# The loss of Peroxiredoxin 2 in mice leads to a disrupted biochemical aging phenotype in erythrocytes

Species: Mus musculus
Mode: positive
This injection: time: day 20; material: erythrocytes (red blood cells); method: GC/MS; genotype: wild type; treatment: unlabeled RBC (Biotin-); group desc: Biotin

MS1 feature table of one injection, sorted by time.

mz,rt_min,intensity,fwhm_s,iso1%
328.9,9.56,8.8e4,1,-
202.0,9.56,8.8e4,1,-
215.1,9.56,7.5e4,1,-
225.1,9.56,6.9e4,1,-
172.3,9.56,6.8e4,1,-
226.1,9.57,2.9e5,2,-
202.3,9.57,2.7e5,1,-
318.2,9.57,2.3e5,1,-
301.1,9.57,1.8e5,1,17
133.0,9.57,1.7e5,1,-
146.1,9.57,1.5e5,2,-
344.3,9.57,1.5e5,1,-
217.2,9.57,1.4e5,1,-
319.2,9.57,1.3e5,1,-
345.4,9.57,1.3e5,1,-
113.2,9.57,1.2e5,1,-
154.5,9.57,1.2e5,1,-
316.2,9.57,1.1e5,2,-
189.3,9.57,1.1e5,1,-
221.2,9.57,1.1e5,1,-
112.1,9.57,9.8e4,2,-
343.8,9.57,9.4e4,2,-
69.1,9.57,9.2e4,1,-
201.4,9.57,8.7e4,1,-
304.3,9.57,8.4e4,1,-
70.9,9.57,7.7e4,2,-
190.2,9.57,7.5e4,1,-
158.5,9.57,7.3e4,1,-
114.1,9.57,6.7e4,1,-
56.2,9.57,6.4e4,1,-
146.4,9.57,3.0e5,2,-
155.1,9.57,2.9e5,1,-
131.1,9.57,2.2e5,1,-
211.2,9.57,2.2e5,1,-
200.3,9.57,2.0e5,1,-
145.6,9.57,1.7e5,1,-
59.1,9.57,1.4e5,2,-
218.2,9.57,1.4e5,1,-
139.2,9.57,1.3e5,1,-
125.4,9.57,1.2e5,1,-
100.2,9.57,1.2e5,1,-
127.3,9.57,1.1e5,1,-
132.1,9.57,1.1e5,1,-
345.1,9.57,1.1e5,1,-
212.2,9.57,1.0e5,1,-
115.1,9.57,8.3e4,1,-
66.1,9.57,6.8e4,1,-
329.3,9.58,7.4e4,1,-
205.9,9.58,6.8e4,2,-
206.4,9.62,6.7e4,2,-
133.1,9.64,7.9e4,1,-
76.8,9.67,9.6e4,1,-
206.5,9.67,8.8e4,2,-
281.1,9.70,1.2e5,2,-
146.6,9.72,1.6e5,3,-
159.2,9.72,9.7e4,2,-
80.4,9.72,7.7e4,2,-
227.2,9.72,3.0e5,1,19
67.1,9.72,3.0e5,1,-
59.1,9.72,2.8e5,1,-
243.2,9.72,2.4e5,1,-
98.2,9.72,2.2e5,2,-
185.3,9.72,2.1e5,1,-
187.2,9.72,1.9e5,1,14
58.1,9.72,1.9e5,1,-
268.5,9.72,1.7e5,2,-
267.9,9.72,1.6e5,1,-
159.0,9.72,1.5e5,1,-
84.2,9.72,1.5e5,1,-
105.0,9.72,1.4e5,1,14
171.2,9.72,1.4e5,1,-
109.2,9.72,1.3e5,1,-
99.1,9.72,1.2e5,1,-
241.3,9.72,1.1e5,1,-
86.2,9.72,1.1e5,1,-
186.2,9.72,1.0e5,1,-
286.4,9.72,1.0e5,1,-
82.3,9.72,9.5e4,1,-
244.3,9.72,8.6e4,1,-
134.0,9.72,8.2e4,3,-
125.2,9.72,8.2e4,1,-
94.3,9.72,7.5e4,2,-
200.2,9.72,7.5e4,1,-
91.1,9.72,7.3e4,2,-
93.0,9.72,6.9e4,2,-
71.2,9.73,3.3e5,1,-
83.1,9.73,3.2e5,1,-
56.1,9.73,3.1e5,1,-
97.1,9.73,2.8e5,1,-
95.1,9.73,2.5e5,1,-
144.2,9.73,2.3e5,2,-
81.2,9.73,2.0e5,1,-
143.1,9.73,1.9e5,2,-
115.0,9.73,1.8e5,2,-
70.1,9.73,1.8e5,1,-
257.3,9.73,1.8e5,2,-
68.2,9.73,1.7e5,1,-
54.1,9.73,1.6e5,1,-
66.3,9.73,1.5e5,1,-
127.2,9.73,1.4e5,1,-
89.1,9.73,1.3e5,1,-
53.1,9.73,1.3e5,1,-
111.1,9.73,1.2e5,1,-
85.2,9.73,1.1e5,1,-
228.3,9.73,1.0e5,2,-
267.3,9.73,9.6e4,2,-
112.2,9.73,9.1e4,1,-
60.1,9.73,8.8e4,1,-
113.3,9.73,8.6e4,1,-
157.1,9.73,8.5e4,1,-
88.1,9.73,8.1e4,2,-
114.2,9.73,7.7e4,1,-
93.2,9.73,6.6e4,2,-
215.2,9.73,6.5e4,1,-
96.2,9.73,1.4e5,2,-
52.2,9.73,6.7e4,1,-
101.0,9.74,1.0e5,3,-
211.1,9.75,1.4e5,1,-
315.2,9.75,1.4e5,1,-
103.0,9.75,1.2e5,1,-
387.3,9.75,9.5e4,1,29
256.2,9.75,9.2e4,1,-
148.1,9.75,8.9e4,3,-
225.2,9.75,6.5e4,1,-
298.2,9.75,1.1e5,1,-
314.8,9.75,7.9e4,1,-
72.5,9.76,1.6e5,1,-
190.8,9.76,8.0e4,2,-
217.0,9.80,9.7e4,1,-
205.9,9.81,6.5e4,1,-
281.2,9.82,1.4e5,1,-
252.0,9.83,1.0e5,2,-
209.1,9.83,1.7e5,1,-
269.1,9.83,1.1e5,2,-
165.3,9.83,8.3e4,2,-
221.2,9.83,8.3e4,2,-
331.1,9.84,3.2e5,1,-
332.1,9.84,1.5e5,1,-
191.1,9.84,8.7e4,3,-
346.2,9.84,8.6e4,1,-
119.1,9.84,7.5e4,2,-
333.2,9.84,7.3e4,1,-
91.1,9.84,7.3e4,1,-
347.2,9.84,7.2e4,1,-
130.2,9.84,6.8e4,1,-
118.8,9.84,6.6e4,2,-
245.3,9.85,2.0e5,1,22
74.1,9.85,2.0e5,1,-
128.1,9.85,1.5e5,1,-
149.1,9.85,1.5e5,2,-
154.2,9.85,1.3e5,2,-
148.1,9.85,1.2e5,3,-
203.3,9.85,1.2e5,1,-
145.2,9.85,1.1e5,1,-
131.1,9.85,1.1e5,2,-
100.1,9.85,8.8e4,1,-
116.1,9.85,8.8e4,1,-
115.2,9.85,8.6e4,1,-
139.1,9.85,8.0e4,1,-
223.1,9.85,6.9e4,2,-
56.1,9.85,6.6e4,2,-
146.2,9.85,6.6e4,3,-
133.1,9.85,1.2e5,2,-
114.2,9.85,1.1e5,1,-
218.2,9.85,8.2e4,1,-
129.2,9.85,8.0e4,2,-
86.1,9.85,7.1e4,1,-
72.2,9.86,2.0e5,2,-
59.1,9.86,6.8e4,3,-
299.1,9.86,1.1e5,2,-
206.4,9.88,9.4e4,1,-
299.1,9.90,9.8e4,1,-
172.3,9.91,7.4e4,2,-
72.3,9.92,1.4e5,3,-
76.5,9.92,6.6e4,1,-
74.5,9.93,1.1e5,2,-
311.9,9.98,7.2e4,1,-
194.1,9.98,7.1e4,1,-
312.2,9.98,6.9e4,1,-
208.1,9.99,1.3e5,6,-
148.4,10.00,7.2e4,2,-
281.1,10.01,1.2e5,3,-
357.2,10.03,2.7e5,1,-
386.9,10.03,1.2e5,1,-
388.3,10.03,6.7e4,1,-
301.1,10.03,3.3e5,2,-
130.1,10.03,3.0e5,1,-
224.5,10.03,2.9e5,2,-
203.2,10.03,2.3e5,1,-
210.1,10.03,2.2e5,1,-
315.2,10.03,1.8e5,1,19
213.0,10.03,1.6e5,2,-
119.1,10.03,1.3e5,1,-
238.1,10.03,1.2e5,1,-
358.2,10.03,1.1e5,1,-
60.1,10.03,1.0e5,2,-
129.0,10.03,9.8e4,2,-
193.1,10.03,9.5e4,2,-
459.2,10.03,9.3e4,1,-
222.0,10.03,9.2e4,2,-
